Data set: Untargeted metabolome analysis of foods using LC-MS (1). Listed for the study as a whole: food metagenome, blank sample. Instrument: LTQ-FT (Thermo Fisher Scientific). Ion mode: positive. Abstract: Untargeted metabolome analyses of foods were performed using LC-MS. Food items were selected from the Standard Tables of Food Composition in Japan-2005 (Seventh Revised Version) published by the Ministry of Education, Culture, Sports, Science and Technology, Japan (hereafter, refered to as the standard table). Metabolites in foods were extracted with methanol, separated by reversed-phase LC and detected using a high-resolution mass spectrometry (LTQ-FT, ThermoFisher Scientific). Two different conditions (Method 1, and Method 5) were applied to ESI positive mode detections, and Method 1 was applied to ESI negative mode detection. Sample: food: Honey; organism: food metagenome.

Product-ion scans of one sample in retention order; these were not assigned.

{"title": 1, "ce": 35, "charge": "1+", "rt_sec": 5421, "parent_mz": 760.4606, "ms2": [[226.1255, 5], [309.1463, 12], [373.1113, 8], [461.5577, 5], [504.9190, 6], [507.1636, 5], [640.2003, 14], [700.3740, 5], [743.5181, 18], [744.3483, 100]]}

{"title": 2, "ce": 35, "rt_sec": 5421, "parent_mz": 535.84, "ms2": [[305.3652, 45], [386.3231, 34], [415.4235, 100], [431.3168, 64], [446.9513, 59], [473.3679, 36], [476.1343, 14], [501.0492, 38], [506.8214, 23], [515.5602, 66]]}

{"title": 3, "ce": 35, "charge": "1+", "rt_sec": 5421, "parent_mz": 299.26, "ms2": [[141.1137, 4], [155.0705, 7], [197.2489, 5], [199.0866, 3], [221.1439, 5], [243.2802, 4], [253.1137, 5], [263.1902, 9], [269.2414, 3], [281.2033, 100]]}

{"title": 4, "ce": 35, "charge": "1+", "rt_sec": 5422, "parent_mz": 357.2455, "ms2": [[187.0279, 4], [233.2543, 3], [247.2737, 7], [265.2316, 11], [315.2213, 4], [323.3057, 3], [341.2413, 100]]}

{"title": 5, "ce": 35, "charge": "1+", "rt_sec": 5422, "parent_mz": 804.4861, "ms2": [[353.3362, 3], [397.1169, 4], [443.3513, 3], [445.1746, 3], [484.9415, 4], [504.7828, 4], [593.0296, 7], [683.4757, 10], [743.1182, 7], [787.2264, 100]]}

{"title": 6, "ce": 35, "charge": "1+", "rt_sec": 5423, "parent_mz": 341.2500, "ms2": [[123.1258, 3], [175.1742, 3], [249.1514, 2], [301.2640, 5], [307.1525, 7], [325.2077, 100]]}

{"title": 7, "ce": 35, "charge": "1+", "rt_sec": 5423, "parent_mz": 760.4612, "ms2": [[373.1642, 5], [374.2808, 13], [399.6743, 6], [536.4767, 5], [637.3384, 4], [640.4633, 10], [645.3012, 5], [656.5413, 4], [725.3674, 6], [744.2311, 100]]}

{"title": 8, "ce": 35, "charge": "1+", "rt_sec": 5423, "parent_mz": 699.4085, "ms2": [[361.4285, 11], [373.3625, 32], [401.0065, 13], [417.0200, 11], [507.3610, 23], [592.9191, 12], [595.2077, 100], [611.4067, 17], [616.5145, 12], [680.7623, 23]]}

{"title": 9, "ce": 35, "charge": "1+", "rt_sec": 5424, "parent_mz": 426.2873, "ms2": [[143.8459, 7], [173.0576, 8], [190.8945, 17], [263.1415, 16], [357.4048, 8], [362.2118, 7], [390.1503, 19], [395.1419, 10], [408.1816, 100], [409.1321, 17]]}

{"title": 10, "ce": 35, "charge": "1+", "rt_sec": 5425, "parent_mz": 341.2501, "ms2": [[108.9769, 3], [247.2493, 3], [301.2134, 5], [307.3235, 9], [325.2533, 100]]}

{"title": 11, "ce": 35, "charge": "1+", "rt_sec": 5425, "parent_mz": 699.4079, "ms2": [[223.1105, 52], [315.3404, 72], [328.9703, 24], [383.1514, 83], [439.2532, 38], [463.3155, 76], [536.6838, 38], [579.2722, 23], [595.0521, 100], [681.3689, 34]]}

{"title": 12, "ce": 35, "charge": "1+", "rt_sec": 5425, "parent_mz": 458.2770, "ms2": [[136.8550, 10], [159.1440, 16], [331.0839, 16], [383.2776, 16], [409.2925, 15], [412.1273, 12], [413.1560, 7], [422.9700, 29], [439.9857, 100], [440.9216, 11]]}

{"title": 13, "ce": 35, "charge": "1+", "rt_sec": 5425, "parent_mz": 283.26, "ms2": [[94.9748, 9], [97.0311, 8], [100.9564, 7], [121.1571, 7], [135.0497, 11], [136.9894, 8], [207.1180, 6], [239.1247, 10], [247.1264, 52], [265.0995, 100]]}

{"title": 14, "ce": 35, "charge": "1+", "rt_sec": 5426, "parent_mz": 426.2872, "ms2": [[295.2557, 9], [326.8252, 7], [339.2829, 28], [360.3384, 12], [378.2699, 8], [382.3303, 7], [390.1646, 17], [408.0713, 100], [408.8065, 31], [417.5068, 15]]}

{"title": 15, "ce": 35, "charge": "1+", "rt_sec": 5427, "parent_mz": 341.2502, "ms2": [[249.1857, 3], [301.1479, 3], [307.3359, 5], [325.2321, 100], [326.2388, 4]]}

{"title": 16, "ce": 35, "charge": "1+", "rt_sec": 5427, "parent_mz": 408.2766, "ms2": [[201.1916, 36], [203.8553, 27], [231.1792, 27], [243.0896, 26], [318.3781, 30], [359.0867, 24], [367.2555, 36], [372.1892, 23], [390.2586, 100], [391.2101, 42]]}

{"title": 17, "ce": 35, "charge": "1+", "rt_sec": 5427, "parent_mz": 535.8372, "ms2": [[327.0848, 13], [385.1773, 16], [387.3547, 27], [424.4448, 40], [441.7205, 23], [475.1857, 49], [493.6882, 26], [501.2641, 28], [517.2734, 100], [518.0903, 27]]}

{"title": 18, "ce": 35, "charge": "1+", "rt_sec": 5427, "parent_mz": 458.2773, "ms2": [[257.3192, 12], [275.0661, 10], [343.1813, 10], [354.8191, 14], [409.1341, 20], [423.2538, 19], [427.7195, 9], [439.4353, 100], [440.3143, 88], [441.3994, 24]]}

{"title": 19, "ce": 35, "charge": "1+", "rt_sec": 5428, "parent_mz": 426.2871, "ms2": [[243.9848, 9], [245.0974, 11], [264.0511, 8], [283.2614, 7], [339.3199, 6], [352.1910, 6], [360.2516, 20], [381.8375, 7], [408.1337, 100], [409.2190, 19]]}

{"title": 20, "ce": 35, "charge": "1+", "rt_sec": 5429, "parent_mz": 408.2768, "ms2": [[127.0503, 14], [265.2423, 32], [267.3343, 13], [313.0930, 12], [338.8284, 22], [359.2574, 61], [363.2940, 13], [364.0992, 12], [367.1385, 19], [390.1414, 100]]}

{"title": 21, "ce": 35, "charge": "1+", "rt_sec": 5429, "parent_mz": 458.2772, "ms2": [[173.0983, 23], [183.0052, 34], [268.2497, 40], [342.1511, 38], [391.1804, 55], [409.7184, 26], [412.2459, 44], [422.0551, 100], [439.3944, 36], [440.2466, 56]]}

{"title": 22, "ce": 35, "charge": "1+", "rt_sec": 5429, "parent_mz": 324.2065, "ms2": [[212.0417, 2], [268.1298, 100]]}

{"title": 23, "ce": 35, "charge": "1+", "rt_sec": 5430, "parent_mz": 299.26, "ms2": [[179.2030, 7], [182.9516, 5], [187.0670, 5], [193.0612, 3], [225.1319, 7], [238.8172, 3], [245.2346, 3], [257.8416, 8], [263.1274, 14], [281.2831, 100]]}

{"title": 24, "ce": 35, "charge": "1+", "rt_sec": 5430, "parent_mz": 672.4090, "ms2": [[373.2444, 3], [551.2870, 14], [655.2162, 100]]}

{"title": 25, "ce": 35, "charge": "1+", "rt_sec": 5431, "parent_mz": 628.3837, "ms2": [[370.7535, 2], [416.8356, 5], [507.2149, 15], [611.2945, 100]]}

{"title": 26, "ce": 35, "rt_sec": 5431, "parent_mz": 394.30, "ms2": [[137.1304, 22], [231.1484, 8], [245.1810, 16], [304.3080, 51], [322.0531, 9], [323.0958, 20], [341.3493, 12], [359.0194, 22], [376.1238, 56], [377.0465, 100]]}

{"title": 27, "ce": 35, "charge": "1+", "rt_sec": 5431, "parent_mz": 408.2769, "ms2": [[133.1030, 16], [185.0168, 19], [199.1628, 14], [348.2914, 15], [357.1418, 15], [359.0503, 22], [376.9980, 10], [387.3214, 17], [390.2166, 100], [391.3108, 21]]}

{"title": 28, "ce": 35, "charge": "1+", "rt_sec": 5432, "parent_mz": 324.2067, "ms2": [[212.1042, 3], [268.1659, 100]]}

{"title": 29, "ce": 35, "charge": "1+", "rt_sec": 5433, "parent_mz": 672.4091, "ms2": [[355.6641, 2], [551.2609, 29], [655.2977, 100]]}

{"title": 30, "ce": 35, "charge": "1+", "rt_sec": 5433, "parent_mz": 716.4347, "ms2": [[234.1583, 2], [373.2246, 3], [375.2156, 3], [395.2380, 3], [416.8844, 3], [595.4334, 21], [611.3517, 6], [655.2433, 3], [681.3693, 3], [699.2658, 100]]}

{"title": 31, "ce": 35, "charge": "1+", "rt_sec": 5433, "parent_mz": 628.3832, "ms2": [[225.1576, 2], [507.1448, 13], [611.3016, 100]]}

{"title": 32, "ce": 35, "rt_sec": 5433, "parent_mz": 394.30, "ms2": [[149.0080, 52], [185.0701, 34], [280.2552, 42], [287.2076, 29], [310.2606, 31], [333.9557, 33], [341.0912, 100], [353.2025, 58], [376.3741, 88], [377.2484, 58]]}

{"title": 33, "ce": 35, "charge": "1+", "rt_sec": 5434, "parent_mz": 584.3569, "ms2": [[463.2175, 11], [535.5142, 2], [567.1954, 100]]}

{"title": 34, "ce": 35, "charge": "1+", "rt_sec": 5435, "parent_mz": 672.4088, "ms2": [[373.2740, 5], [551.2422, 14], [655.3283, 100]]}

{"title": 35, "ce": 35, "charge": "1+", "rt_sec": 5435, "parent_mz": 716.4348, "ms2": [[311.1748, 3], [373.3768, 4], [418.9743, 3], [491.3401, 2], [595.2081, 11], [611.1613, 3], [655.3043, 6], [699.4102, 100]]}

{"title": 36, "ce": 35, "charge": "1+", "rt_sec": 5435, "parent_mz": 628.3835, "ms2": [[417.1405, 4], [507.3875, 17], [611.2911, 100]]}

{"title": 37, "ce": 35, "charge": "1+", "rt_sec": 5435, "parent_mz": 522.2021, "ms2": [[310.9485, 31], [320.1884, 16], [354.2258, 19], [430.0840, 31], [432.0123, 25], [472.4482, 20], [473.2424, 16], [486.5392, 25], [489.1534, 30], [504.5021, 100]]}

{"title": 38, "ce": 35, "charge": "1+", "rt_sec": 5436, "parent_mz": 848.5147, "ms2": [[265.1675, 8], [366.7985, 5], [416.9864, 9], [529.1849, 6], [572.8403, 3], [593.3340, 4], [727.4056, 26], [760.4534, 4], [787.5254, 6], [831.4673, 100]]}

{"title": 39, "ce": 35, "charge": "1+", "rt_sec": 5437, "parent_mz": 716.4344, "ms2": [[265.0113, 2], [373.2155, 3], [595.3345, 13], [611.0018, 2], [655.4522, 2], [699.1993, 100]]}

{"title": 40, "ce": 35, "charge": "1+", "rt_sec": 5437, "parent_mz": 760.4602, "ms2": [[265.1594, 4], [295.2955, 4], [309.0753, 6], [373.2598, 6], [419.1313, 5], [507.3282, 6], [549.1926, 4], [639.2385, 13], [655.3351, 6], [743.2456, 100]]}

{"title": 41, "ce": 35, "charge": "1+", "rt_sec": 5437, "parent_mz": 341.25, "ms2": [[149.1685, 2], [187.1047, 6], [247.2451, 7], [305.2115, 3], [313.3488, 3], [323.2771, 100]]}

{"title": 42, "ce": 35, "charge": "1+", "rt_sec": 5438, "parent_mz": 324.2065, "ms2": [[268.1964, 100]]}

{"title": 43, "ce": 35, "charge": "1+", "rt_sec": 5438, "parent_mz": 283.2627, "ms2": [[108.9456, 7], [114.8846, 5], [135.0751, 14], [149.1285, 7], [193.0744, 4], [200.7938, 5], [225.0579, 21], [227.1570, 4], [239.1411, 6], [265.1611, 100]]}

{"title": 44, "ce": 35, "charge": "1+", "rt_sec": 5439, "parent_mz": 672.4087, "ms2": [[374.1621, 3], [462.1819, 2], [463.2664, 2], [551.2050, 8], [552.1816, 8], [655.5225, 28], [656.3036, 100]]}

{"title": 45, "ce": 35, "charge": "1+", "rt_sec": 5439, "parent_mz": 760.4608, "ms2": [[225.2285, 8], [339.0295, 5], [354.9653, 6], [373.1259, 9], [445.1094, 6], [505.0357, 7], [639.3232, 25], [655.1839, 18], [699.3467, 7], [743.3448, 100]]}

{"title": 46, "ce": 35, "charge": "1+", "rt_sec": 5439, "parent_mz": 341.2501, "ms2": [[168.9624, 3], [173.0430, 2], [183.0856, 2], [187.1064, 5], [211.0349, 3], [247.0965, 3], [305.2872, 3], [323.3041, 100]]}

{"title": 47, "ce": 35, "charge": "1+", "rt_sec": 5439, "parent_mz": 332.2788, "ms2": [[108.9029, 12], [195.1894, 18], [227.1984, 15], [261.2086, 21], [279.1842, 90], [283.0069, 36], [291.2151, 18], [301.1105, 30], [314.3881, 100], [315.2161, 15]]}

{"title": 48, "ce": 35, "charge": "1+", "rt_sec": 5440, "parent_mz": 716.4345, "ms2": [[265.0880, 3], [309.1473, 3], [374.2841, 4], [417.9010, 3], [594.0029, 5], [595.1636, 7], [596.3647, 14], [655.9962, 4], [699.3098, 89], [700.3137, 100]]}

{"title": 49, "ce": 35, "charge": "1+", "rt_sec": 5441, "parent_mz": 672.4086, "ms2": [[373.0704, 2], [506.3228, 2], [551.4383, 7], [552.2631, 13], [655.2500, 25], [656.3207, 100]]}

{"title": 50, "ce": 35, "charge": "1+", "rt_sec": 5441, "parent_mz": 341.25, "ms2": [[135.0208, 3], [168.9984, 3], [173.0778, 5], [247.2667, 3], [295.2791, 3], [313.2705, 3], [323.2545, 100], [324.0573, 2]]}

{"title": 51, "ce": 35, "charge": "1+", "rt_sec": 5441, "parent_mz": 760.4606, "ms2": [[269.0059, 6], [416.6802, 9], [593.2197, 6], [603.4122, 12], [639.3690, 58], [654.9116, 20], [699.2565, 11], [725.3062, 8], [742.5453, 26], [743.3107, 100]]}

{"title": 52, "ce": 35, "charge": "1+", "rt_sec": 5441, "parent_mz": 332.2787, "ms2": [[216.0099, 47], [227.0246, 35], [279.2944, 85], [313.9657, 100], [315.2990, 53]]}

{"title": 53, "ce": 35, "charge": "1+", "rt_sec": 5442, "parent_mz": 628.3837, "ms2": [[194.9618, 2], [391.8532, 2], [418.2967, 2], [507.2842, 15], [508.3553, 7], [611.2609, 100], [612.2667, 97]]}

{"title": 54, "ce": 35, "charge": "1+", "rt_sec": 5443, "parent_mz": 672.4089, "ms2": [[373.2852, 3], [374.2841, 3], [550.1234, 3], [551.3364, 4], [552.1348, 10], [637.0067, 3], [655.2884, 29], [656.3331, 100]]}

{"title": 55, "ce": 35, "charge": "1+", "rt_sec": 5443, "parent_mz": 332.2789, "ms2": [[134.9321, 9], [183.2229, 14], [185.0254, 12], [213.9020, 12], [227.1389, 12], [241.3005, 18], [261.2991, 13], [279.2283, 39], [297.2193, 16], [314.2113, 100]]}

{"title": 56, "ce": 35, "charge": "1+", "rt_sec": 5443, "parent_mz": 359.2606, "ms2": [[233.2766, 3], [247.2424, 5], [251.2902, 31], [265.2834, 14], [315.2508, 3], [323.3464, 2], [341.2116, 100]]}

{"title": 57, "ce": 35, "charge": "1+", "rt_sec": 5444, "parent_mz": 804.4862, "ms2": [[309.1133, 4], [313.1706, 9], [373.2971, 13], [416.9526, 5], [507.0154, 4], [683.3235, 13], [746.3778, 5], [760.2344, 4], [769.0547, 5], [787.3834, 100]]}

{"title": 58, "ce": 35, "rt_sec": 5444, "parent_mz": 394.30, "ms2": [[168.8698, 8], [174.0613, 9], [213.1570, 8], [235.2192, 11], [251.0849, 12], [340.9470, 28], [353.2455, 11], [363.2665, 11], [376.3960, 100], [377.4244, 28]]}

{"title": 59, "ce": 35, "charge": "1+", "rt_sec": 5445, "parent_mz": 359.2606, "ms2": [[136.9816, 2], [233.1797, 3], [247.2797, 3], [251.2430, 28], [315.3480, 3], [323.2439, 6], [341.2800, 100]]}

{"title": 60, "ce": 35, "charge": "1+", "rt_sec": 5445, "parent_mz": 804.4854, "ms2": [[353.3456, 3], [447.1804, 3], [549.2741, 2], [682.8867, 9], [683.5006, 3], [699.1493, 5], [743.3603, 4], [744.4439, 3], [750.0659, 3], [787.4003, 100]]}
